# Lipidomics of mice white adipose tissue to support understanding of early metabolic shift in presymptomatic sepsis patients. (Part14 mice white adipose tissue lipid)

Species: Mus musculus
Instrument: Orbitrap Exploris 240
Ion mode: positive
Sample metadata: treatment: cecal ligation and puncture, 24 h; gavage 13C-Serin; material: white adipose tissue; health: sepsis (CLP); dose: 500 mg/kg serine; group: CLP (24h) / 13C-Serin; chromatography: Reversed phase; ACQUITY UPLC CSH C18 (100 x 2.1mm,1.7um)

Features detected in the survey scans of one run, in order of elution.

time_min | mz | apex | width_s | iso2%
15.48 | 748.681 | 2.0e6 | 13 | -
15.48 | 701.605 | 1.1e6 | 11 | -
15.49 | 777.637 | 9.5e5 | 9 | -
15.50 | 753.637 | 1.1e6 | 10 | 14
15.50 | 801.637 | 9.4e5 | 14 | -
15.51 | 728.625 | 1.2e6 | 9 | -
15.52 | 778.729 | 2.3e6 | 9 | 17
15.52 | 836.714 | 1.6e6 | 7 | -
15.52 | 841.668 | 9.3e5 | 8 | -
15.52 | 743.594 | 7.5e5 | 8 | 17
15.53 | 752.713 | 8.2e5 | 9 | -
15.53 | 1006.819 | 7.2e5 | 7 | 21
15.54 | 838.727 | 1.8e6 | 5 | -
15.54 | 866.760 | 1.8e6 | 4 | 22
15.54 | 804.745 | 9.8e5 | 7 | -
15.56 | 815.652 | 4.8e6 | 4 | 22
15.56 | 831.626 | 2.5e6 | 4 | 23
15.56 | 852.745 | 2.1e6 | 4 | -
15.58 | 778.691 | 4.3e6 | 4 | 15
15.58 | 834.754 | 2.1e6 | 5 | 16
15.58 | 783.648 | 1.7e6 | 4 | 11
15.58 | 915.265 | 1.4e6 | 3 | -
15.58 | 820.739 | 1.0e6 | 4 | 24
15.58 | 799.623 | 8.4e5 | 4 | -
15.59 | 848.714 | 1.3e6 | 6 | -
15.59 | 828.706 | 1.2e6 | 4 | -
15.60 | 804.706 | 4.2e6 | 5 | 26
15.60 | 809.663 | 1.7e6 | 5 | -
15.60 | 860.770 | 1.6e6 | 6 | 24
15.60 | 854.723 | 1.5e6 | 7 | -
15.60 | 774.695 | 1.3e6 | 13 | -
15.60 | 755.596 | 1.3e6 | 5 | -
15.60 | 846.755 | 9.4e5 | 5 | -
15.61 | 760.682 | 5.1e6 | 8 | -
15.61 | 739.621 | 4.2e6 | 4 | -
15.61 | 790.728 | 2.2e6 | 5 | -
15.61 | 816.745 | 1.5e6 | 11 | -
15.61 | 367.336 | 1.5e6 | 3 | -
15.61 | 1419.006 | 1.2e6 | 7 | 45
15.61 | 802.729 | 1.2e6 | 9 | -
15.61 | 1232.034 | 1.1e6 | 3 | 47
15.61 | 910.787 | 8.0e5 | 7 | -
15.61 | 781.613 | 7.4e5 | 10 | -
15.61 | 1227.078 | 7.3e5 | 3 | 46
15.62 | 765.637 | 2.5e6 | 9 | -
15.62 | 894.751 | 1.5e6 | 4 | -
15.62 | 627.512 | 7.8e5 | 3 | -
15.63 | 1445.022 | 2.3e6 | 6 | 40
15.64 | 830.722 | 5.4e6 | 5 | 22
15.64 | 886.785 | 2.2e6 | 5 | 21
15.64 | 835.679 | 2.0e6 | 5 | -
15.64 | 872.771 | 1.2e6 | 5 | -
15.64 | 884.769 | 1.2e6 | 8 | -
15.64 | 851.654 | 1.0e6 | 4 | -
15.66 | 856.738 | 6.0e6 | 4 | -
15.66 | 912.802 | 2.2e6 | 4 | 25
15.66 | 861.695 | 2.1e6 | 4 | 31
15.66 | 898.786 | 1.3e6 | 4 | 24
15.66 | 817.669 | 1.3e6 | 4 | 18
15.66 | 877.668 | 1.0e6 | 4 | 26
15.67 | 1471.038 | 3.6e6 | 5 | 43
15.67 | 812.713 | 3.1e6 | 4 | -
15.67 | 777.637 | 1.6e6 | 5 | -
15.67 | 868.778 | 1.3e6 | 4 | -
15.67 | 840.743 | 9.3e5 | 5 | -
15.67 | 854.761 | 8.7e5 | 4 | -
15.68 | 880.718 | 6.2e6 | 4 | 20
15.68 | 936.780 | 2.8e6 | 4 | 30
15.68 | 814.726 | 1.8e6 | 5 | -
15.68 | 828.745 | 1.4e6 | 5 | -
15.68 | 885.673 | 1.4e6 | 4 | 25
15.68 | 908.749 | 1.3e6 | 3 | 25
15.68 | 798.699 | 1.2e6 | 13 | -
15.68 | 922.765 | 1.2e6 | 4 | 23
15.68 | 842.761 | 1.0e6 | 6 | -
15.68 | 800.711 | 1.0e6 | 6 | -
15.68 | 793.611 | 7.8e5 | 4 | -
15.69 | 786.697 | 4.2e6 | 5 | -
15.69 | 791.653 | 1.8e6 | 6 | -
15.69 | 807.627 | 9.0e5 | 5 | 26
15.71 | 778.729 | 3.5e6 | 4 | 17
15.71 | 757.611 | 2.5e6 | 4 | 17
15.71 | 481.462 | 8.0e5 | 4 | -
15.72 | 764.712 | 3.3e6 | 5 | 13
15.72 | 952.274 | 1.7e6 | 4 | -
15.74 | 762.697 | 4.1e6 | 9 | -
15.74 | 767.653 | 2.6e6 | 9 | 16
15.74 | 818.761 | 2.4e6 | 9 | 15
15.74 | 804.745 | 1.4e6 | 10 | -
15.74 | 824.715 | 1.1e6 | 12 | -
15.74 | 783.626 | 1.0e6 | 8 | 21
15.74 | 792.707 | 1.0e6 | 7 | 17
15.74 | 990.825 | 7.0e5 | 7 | -
15.76 | 758.679 | 8.3e5 | 4 | -
15.76 | 848.769 | 7.2e5 | 7 | 17
15.77 | 818.722 | 1.4e6 | 5 | -
15.77 | 823.679 | 9.4e5 | 5 | -
15.77 | 874.786 | 9.3e5 | 5 | 19
15.77 | 803.653 | 8.3e5 | 12 | -
15.79 | 779.653 | 7.6e5 | 5 | -
15.81 | 753.637 | 8.2e5 | 9 | -
15.81 | 849.695 | 7.3e5 | 6 | -
15.81 | 992.841 | 7.1e5 | 9 | 25
15.82 | 844.737 | 1.8e6 | 6 | -
15.82 | 727.621 | 8.8e5 | 9 | -
15.82 | 900.800 | 7.8e5 | 5 | 19
15.83 | 750.697 | 1.5e6 | 7 | -
15.83 | 806.760 | 1.0e6 | 7 | 17
15.83 | 755.653 | 9.6e5 | 7 | 17
15.83 | 891.685 | 8.6e5 | 5 | 27
15.84 | 870.754 | 3.8e6 | 5 | 23
15.84 | 1421.022 | 1.7e6 | 5 | 42
15.84 | 875.710 | 1.5e6 | 5 | 14
15.84 | 926.816 | 1.4e6 | 6 | 19
15.84 | 912.802 | 9.3e5 | 6 | -
15.87 | 1447.038 | 2.6e6 | 5 | 37
15.87 | 989.284 | 1.7e6 | 3 | -
15.87 | 850.731 | 1.3e6 | 5 | -
15.88 | 901.726 | 3.3e6 | 5 | 26
15.88 | 952.833 | 2.5e6 | 5 | 39
15.88 | 938.818 | 1.8e6 | 4 | 30
15.88 | 917.700 | 1.7e6 | 4 | 27
15.88 | 1473.053 | 1.7e6 | 5 | 41
15.88 | 924.801 | 1.1e6 | 5 | -
15.90 | 742.675 | 2.4e6 | 10 | 17
15.91 | 705.583 | 4.7e6 | 10 | 14
15.91 | 728.659 | 2.4e6 | 9 | 9
15.91 | 683.601 | 1.5e6 | 8 | 16
15.91 | 721.552 | 9.3e5 | 10 | -
15.92 | 838.732 | 1.5e6 | 4 | -
15.92 | 843.684 | 9.3e5 | 4 | -
15.92 | 724.681 | 8.0e5 | 9 | -
15.93 | 806.722 | 2.9e6 | 4 | 17
15.93 | 862.786 | 1.7e6 | 4 | 15
15.93 | 811.680 | 1.4e6 | 4 | 14
15.94 | 832.736 | 2.5e6 | 4 | -
15.94 | 888.802 | 1.3e6 | 4 | 21
15.94 | 837.695 | 1.2e6 | 4 | -
15.96 | 858.752 | 1.1e6 | 5 | -
15.97 | 762.697 | 2.0e6 | 5 | -
15.98 | 788.713 | 3.2e6 | 4 | -
15.98 | 793.668 | 2.2e6 | 4 | -
15.98 | 767.653 | 1.5e6 | 4 | -
15.98 | 809.642 | 1.0e6 | 4 | -
15.98 | 844.776 | 9.7e5 | 5 | -
15.98 | 830.761 | 7.9e5 | 4 | -
15.99 | 1026.293 | 1.2e6 | 3 | -
16.07 | 764.713 | 2.2e6 | 4 | 18
16.07 | 769.669 | 1.8e6 | 4 | 14
16.07 | 820.776 | 1.7e6 | 4 | 17
16.07 | 785.642 | 7.0e5 | 4 | 21
16.08 | 1423.038 | 1.6e6 | 5 | 41
16.08 | 806.761 | 8.8e5 | 5 | 19
16.08 | 792.743 | 7.9e5 | 5 | 12
16.09 | 820.737 | 8.6e5 | 6 | 24
16.09 | 1449.054 | 8.5e5 | 5 | 44
16.09 | 790.728 | 8.4e5 | 5 | -
16.10 | 846.753 | 3.1e6 | 5 | 21
16.10 | 902.816 | 1.5e6 | 5 | 23
16.10 | 867.684 | 7.8e5 | 5 | 23
16.11 | 851.710 | 1.3e6 | 5 | -
16.12 | 1063.303 | 9.1e5 | 3 | -
16.13 | 877.726 | 3.3e6 | 5 | 18
16.13 | 893.700 | 2.1e6 | 5 | 25
16.15 | 928.832 | 3.6e6 | 4 | 20
16.15 | 914.818 | 1.6e6 | 5 | 22
16.16 | 954.849 | 4.7e6 | 4 | 23
16.16 | 903.741 | 4.6e6 | 4 | 21
16.16 | 919.715 | 2.7e6 | 4 | 28
16.16 | 940.834 | 2.2e6 | 4 | 28
16.16 | 926.817 | 1.5e6 | 4 | -
16.23 | 1100.813 | 1.4e6 | 3 | -
16.36 | 828.792 | 4.2e6 | 4 | -
16.36 | 884.855 | 1.8e6 | 4 | -
16.36 | 833.747 | 1.3e6 | 4 | -
16.36 | 856.818 | 1.2e6 | 4 | -
16.36 | 870.832 | 1.1e6 | 4 | -
16.36 | 855.813 | 1.0e6 | 3 | -
16.36 | 899.877 | 7.4e5 | 4 | -
16.37 | 796.739 | 1.2e6 | 7 | 19
16.38 | 852.801 | 7.9e5 | 5 | -
16.40 | 848.768 | 1.8e6 | 5 | 22
16.40 | 853.728 | 9.7e5 | 7 | -
16.41 | 874.786 | 6.3e6 | 4 | 22
16.41 | 930.848 | 3.3e6 | 4 | 20
16.41 | 879.742 | 2.9e6 | 5 | 18
16.41 | 895.715 | 1.5e6 | 5 | 26
16.41 | 916.833 | 1.3e6 | 4 | 21
16.41 | 904.832 | 1.2e6 | 5 | 18
16.42 | 900.802 | 6.3e6 | 4 | 30
16.42 | 956.864 | 3.0e6 | 4 | 24
16.42 | 905.757 | 2.9e6 | 4 | 21
16.42 | 921.731 | 1.7e6 | 4 | 27
16.42 | 942.849 | 1.2e6 | 4 | 27
16.42 | 928.833 | 8.2e5 | 4 | -
16.46 | 1174.831 | 8.4e5 | 4 | -
16.68 | 824.770 | 1.7e6 | 5 | 15
16.68 | 876.801 | 1.7e6 | 5 | 26
16.68 | 880.833 | 1.1e6 | 5 | 22
16.68 | 932.864 | 1.0e6 | 4 | 22
16.68 | 850.786 | 9.9e5 | 5 | -
16.68 | 881.757 | 9.2e5 | 5 | 20
16.68 | 829.725 | 9.2e5 | 5 | 18
16.68 | 907.773 | 8.4e5 | 5 | 26
16.69 | 902.817 | 1.7e6 | 5 | 31
16.69 | 958.880 | 8.2e5 | 5 | 31
16.85 | 1354.251 | 7.3e5 | 5 | 53
16.86 | 1338.277 | 4.8e6 | 5 | 48
16.86 | 675.678 | 4.0e6 | 4 | 12
16.86 | 1332.316 | 1.6e6 | 4 | -
16.86 | 680.634 | 1.1e6 | 4 | 12
16.86 | 1026.996 | 7.2e5 | 4 | 33
16.86 | 1316.296 | 7.1e5 | 3 | 48
16.95 | 852.802 | 9.3e5 | 5 | 20
17.20 | 880.833 | 7.0e5 | 5 | 21
20.91 | 388.394 | 4.5e6 | 137 | -
20.91 | 360.363 | 2.3e6 | 17 | -
20.91 | 732.614 | 1.7e6 | 3 | -
20.91 | 228.105 | 8.2e5 | 190 | -
21.01 | 760.585 | 1.0e6 | 3 | -
21.01 | 788.616 | 7.5e5 | 3 | -
21.01 | 295.957 | 7.4e5 | 11 | -
21.02 | 226.952 | 1.3e6 | 7 | -
21.05 | 288.922 | 7.6e5 | 12 | -
